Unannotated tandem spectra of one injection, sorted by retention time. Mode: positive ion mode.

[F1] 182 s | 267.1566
peak_mz	131.0271	151.1387	207.1602	217.1504	267.1563
Relative	5	7	6	6	100

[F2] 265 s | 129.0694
peak_mz	55.0547	69.0704	83.0855	84.0809	85.0070	88.9525	97.0076	122.0190	125.8347	129.0699
Relative	5	4	5	4	6	8	7	9	3	100

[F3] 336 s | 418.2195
peak_mz	73.8865	119.0854	120.0887	121.0921	147.9792	155.0110	401.0039
Relative	4	91	100	25	4	5	5

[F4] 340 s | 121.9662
peak_mz	56.9653	62.9294	70.0128	72.9372	79.0180	88.0231	97.0076	97.0285	121.9661
Relative	24	8	14	2	100	50	6	2	12

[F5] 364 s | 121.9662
peak_mz	56.9653	62.9295	70.0128	79.0180	88.0232	97.0075	97.0285	121.9661
Relative	26	7	17	100	53	4	2	8

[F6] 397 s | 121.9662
peak_mz	56.9653	62.9295	70.0129	72.9374	79.0180	88.0232	121.9662
Relative	22	9	17	2	100	46	12

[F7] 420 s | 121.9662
peak_mz	56.9653	62.9295	70.0129	71.9406	72.9373	79.0181	88.0232	97.0286	121.9661
Relative	26	12	14	2	4	100	52	4	15

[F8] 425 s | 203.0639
peak_mz	56.7540	81.2719	89.7417	111.9684	129.9788	153.2073	203.0639
Relative	4	4	5	11	18	5	100

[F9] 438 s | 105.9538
peak_mz	64.9276	65.0264	78.9971	97.0076
Relative	100	8	3	14

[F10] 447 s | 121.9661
peak_mz	56.9653	62.9294	70.0128	71.9405	72.9375	79.0180	88.0232	97.0282	103.9555	121.9661
Relative	27	15	17	4	5	100	58	4	3	21

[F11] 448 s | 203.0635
peak_mz	87.1087	111.9683	119.0855	129.9791	151.8505	154.8047	203.0638
Relative	4	16	5	14	5	6	100

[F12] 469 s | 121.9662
peak_mz	56.9652	62.9294	70.0128	71.9404	72.9374	79.0180	88.0232	90.9476	103.9558	121.9660
Relative	29	25	20	6	3	100	55	7	3	28

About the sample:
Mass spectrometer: Q Exactive
Run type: blank
Method: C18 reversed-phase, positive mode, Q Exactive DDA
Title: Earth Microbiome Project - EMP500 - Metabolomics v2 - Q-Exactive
